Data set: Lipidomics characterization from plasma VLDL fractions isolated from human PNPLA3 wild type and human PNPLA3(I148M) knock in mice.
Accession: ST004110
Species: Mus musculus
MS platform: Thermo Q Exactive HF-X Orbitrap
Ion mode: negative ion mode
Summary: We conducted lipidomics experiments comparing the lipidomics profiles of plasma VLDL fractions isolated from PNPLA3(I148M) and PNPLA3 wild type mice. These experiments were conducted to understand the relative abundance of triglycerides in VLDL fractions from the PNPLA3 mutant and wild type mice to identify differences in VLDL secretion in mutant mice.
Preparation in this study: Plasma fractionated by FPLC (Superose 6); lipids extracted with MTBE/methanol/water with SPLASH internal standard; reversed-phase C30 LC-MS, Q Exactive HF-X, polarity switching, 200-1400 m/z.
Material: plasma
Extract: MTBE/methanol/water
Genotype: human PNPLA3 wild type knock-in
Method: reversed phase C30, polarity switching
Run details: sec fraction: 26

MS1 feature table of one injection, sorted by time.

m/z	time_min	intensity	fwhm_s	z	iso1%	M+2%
748.620	24.18	7.4e4	5	-	-	-
505.904	24.20	6.9e4	6	-	-	-
758.943	24.20	6.7e4	7	-	-	-
249.214	24.21	1.1e5	17	-	-	-
426.951	24.21	1.0e5	17	-	-	-
378.919	24.21	9.9e4	17	-	-	-
333.938	24.21	7.7e4	4	-	-	-
202.918	24.21	7.1e4	7	-	-	-
542.486	24.23	9.8e4	4	-	-	-
246.121	24.23	8.9e4	12	-	-	-
267.010	24.23	8.3e4	7	-	-	-
548.882	24.24	8.6e4	14	-	-	-
247.094	24.25	1.5e5	12	-	-	-
250.160	24.25	1.1e5	24	-	-	-
255.110	24.25	8.0e4	6	-	-	-
301.076	24.25	6.7e4	10	-	-	-
276.104	24.27	9.7e4	19	-	-	-
529.472	24.27	9.4e4	10	-	-	-
840.946	24.27	8.9e4	6	-	-	-
262.124	24.27	8.0e4	15	-	-	-
244.107	24.28	1.1e5	48	-	-	-
472.936	24.28	1.0e5	66	-	-	-
221.154	24.28	1.0e5	18	-	-	-
229.131	24.28	7.7e4	9	-	-	-
344.091	24.30	1.0e5	7	-	-	-
239.950	24.30	8.2e4	6	-	-	-
228.982	24.30	7.4e4	10	-	-	-
456.898	24.31	9.6e4	40	-	-	-
315.143	24.31	9.3e4	6	-	-	-
852.963	24.31	8.7e4	21	-	-	-
200.919	24.33	1.2e5	34	-	-	-
315.082	24.33	1.1e5	7	-	-	-
317.082	24.33	9.2e4	7	-	-	-
213.099	24.33	8.8e4	24	-	-	-
304.127	24.33	8.6e4	14	-	-	-
498.784	24.34	1.8e5	14	-	-	-
557.834	24.34	1.8e5	14	-	-	-
257.125	24.34	9.4e4	34	-	-	-
378.919	24.34	8.4e4	7	-	-	-
247.795	24.36	9.7e4	16	-	-	-
348.870	24.37	1.7e5	14	-	-	-
224.912	24.37	1.6e5	7	-	-	-
294.953	24.37	9.8e4	9	-	-	-
333.939	24.37	9.6e4	4	-	-	-
346.872	24.39	2.7e5	16	-	-	-
313.046	24.39	1.4e5	56	-	-	-
696.658	24.40	1.4e5	32	-	-	-
594.964	24.40	1.2e5	72	-	-	-
352.854	24.42	1.4e5	14	-	-	-
542.486	24.43	1.1e5	13	-	-	-
521.915	24.43	9.1e4	10	-	-	-
371.169	24.43	7.8e4	17	-	-	-
514.454	24.44	1.1e5	9	-	-	-
264.934	24.44	9.7e4	9	-	-	-
331.113	24.44	9.4e4	16	-	-	-
249.023	24.46	9.5e4	9	-	-	-
570.517	24.46	7.3e4	10	-	-	-
248.730	24.47	1.3e5	8	-	-	-
247.094	24.47	1.2e5	27	-	-	-
793.630	24.47	1.2e5	79	-	-	-
225.897	24.47	1.1e5	44	-	-	-
375.164	24.47	1.1e5	5	-	-	-
358.086	24.47	1.1e5	24	-	-	-
1011.871	24.47	1.0e5	4	-	-	-
727.601	24.47	1.0e5	4	-	-	-
249.214	24.47	8.6e4	8	-	-	-
229.108	24.47	7.8e4	18	-	-	-
751.718	24.49	1.5e5	14	-	-	-
762.602	24.49	1.5e5	20	-	-	-
468.451	24.49	1.1e5	7	-	-	-
208.072	24.49	8.5e4	5	-	-	-
269.140	24.50	1.4e5	18	-	-	-
625.577	24.50	1.1e5	9	-	-	-
429.136	24.50	6.8e4	7	-	-	-
344.091	24.52	1.3e5	9	-	-	-
266.910	24.52	8.9e4	7	-	-	-
378.919	24.52	7.8e4	7	-	-	-
620.865	24.52	7.5e4	13	-	-	-
317.965	24.53	9.9e4	16	-	-	-
544.967	24.55	9.8e4	13	-	-	-
797.603	24.56	2.5e5	136	-	-	-
262.990	24.56	9.8e4	18	-	-	-
529.472	24.56	7.7e4	9	-	-	-
486.424	24.58	1.1e5	21	-	-	-
399.960	24.58	9.2e4	9	-	-	-
756.946	24.58	8.0e4	14	-	-	-
287.069	24.59	1.5e5	21	-	-	-
724.690	24.59	1.1e5	32	-	-	-
586.838	24.59	1.1e5	84	-	-	-
656.948	24.59	8.4e4	6	-	-	-
525.471	24.59	7.8e4	4	-	-	-
508.893	24.59	7.2e4	6	-	-	-
585.536	24.59	6.6e4	11	-	-	-
727.648	24.59	6.6e4	10	-	-	-
565.557	24.60	1.1e5	32	-	-	-
243.103	24.60	1.0e5	10	-	-	-
588.835	24.60	8.3e4	10	-	-	-
414.125	24.62	1.3e5	65	-	-	-
713.621	24.62	1.3e5	129	-	-	-
273.121	24.62	1.2e5	81	-	-	-
